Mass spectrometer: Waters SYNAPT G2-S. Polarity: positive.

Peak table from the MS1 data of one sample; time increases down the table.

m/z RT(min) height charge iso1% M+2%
696.652 10.78 1.9e3 1 40 11
227.201 10.78 1.5e3 1 20 -
455.349 10.78 1.2e3 - - -
455.313 10.78 9.4e2 1 34 -
733.536 10.78 6.9e2 1 33 32
745.537 10.78 6.2e2 - - -
815.659 10.78 4.9e2 - - -
365.136 10.78 4.2e2 - - -
814.598 10.78 4.1e2 - - -
830.670 10.78 4.1e2 - - -
603.527 10.78 4.0e2 - - -
549.486 10.78 3.5e2 - - -
858.702 10.78 3.3e2 - - -
802.695 10.78 3.3e2 - - -
699.594 10.78 3.1e2 - - -
808.748 10.78 3.1e2 - - -
745.592 10.78 3.0e2 - - -
606.468 10.78 3.0e2 - - -
865.677 10.78 2.8e2 - - -
759.503 10.80 1.7e3 1 41 15
719.523 10.80 1.0e3 - - -
743.527 10.80 6.6e2 1 52 -
796.743 10.80 4.1e2 - - -
351.143 10.80 3.7e2 - - -
699.501 10.82 1.1e3 - - -
871.714 10.82 5.0e2 1 43 -
841.729 10.82 3.6e2 - - -
622.365 10.82 3.3e2 - - -
891.669 10.82 2.8e2 - - -
838.774 10.82 2.7e2 - - -
714.588 10.83 6.1e2 - - -
696.554 10.83 4.6e2 - - -
280.096 10.83 4.4e2 - - -
337.105 10.83 3.3e2 - - -
720.526 10.85 5.2e2 1 57 -
792.581 10.85 3.6e2 - - -
813.627 10.85 2.7e2 - - -
746.550 10.85 2.7e2 - - -
729.560 10.87 3.1e2 - - -
853.722 10.87 2.9e2 - - -
722.551 10.87 2.8e2 - - -
694.546 10.89 4.7e3 1 44 -
715.476 10.89 1.9e3 1 30 -
650.518 10.89 1.1e3 1 39 -
671.451 10.89 1.1e3 - - -
858.696 10.89 4.0e2 - - -
677.517 10.89 3.8e2 - - -
627.430 10.89 3.7e2 - - -
797.744 10.89 3.1e2 - - -
715.585 10.89 3.0e2 - - -
732.543 10.89 2.9e2 - - -
775.588 10.89 2.9e2 - - -
655.475 10.90 1.4e3 1 49 -
884.667 10.90 1.0e3 - - -
677.436 10.90 6.9e2 1 44 -
323.058 10.90 5.6e2 - - -
923.743 10.90 4.3e2 - - -
442.301 10.90 3.7e2 - - -
724.611 10.90 3.4e2 - - -
494.348 10.90 3.3e2 - - -
703.455 10.92 8.9e2 - - -
682.516 10.92 6.3e2 - - -
733.528 10.92 5.6e2 - - -
523.471 10.92 5.1e2 1 45 -
728.603 10.92 3.7e2 - - -
505.445 10.92 3.7e2 - - -
712.608 10.92 2.7e2 - - -
402.242 10.94 3.3e2 - - -
739.581 10.95 5.8e2 - - -
801.635 10.95 3.7e2 - - -
682.500 10.95 3.2e2 - - -
840.639 10.97 1.9e3 1 59 -
393.240 10.97 4.9e2 - - -
672.454 10.97 4.7e2 - - -
703.439 10.97 4.2e2 - - -
733.538 10.99 6.0e2 - - -
703.546 10.99 4.3e2 - - -
825.696 10.99 3.9e2 - - -
402.360 10.99 3.6e2 - - -
350.255 10.99 3.0e2 - - -
561.363 10.99 3.0e2 - - -
394.242 10.99 2.9e2 - - -
151.097 10.99 2.8e2 - - -
919.720 10.99 2.7e2 1 83 -
818.678 10.99 2.7e2 - - -
666.638 11.01 7.6e2 1 55 -
618.565 11.01 3.6e2 - - -
550.415 11.01 3.2e2 - - -
898.785 11.01 2.9e2 - - -
839.283 11.01 2.8e2 - - -
862.790 11.01 2.7e2 - - -
664.509 11.02 2.2e3 2 86 -
611.450 11.02 6.6e2 - - -
857.699 11.02 6.5e2 - - -
824.775 11.02 4.9e2 - - -
827.707 11.02 4.8e2 - - -
627.421 11.02 4.7e2 - - -
355.287 11.02 3.9e2 - - -
522.382 11.02 3.9e2 - - -
898.725 11.02 3.4e2 - - -
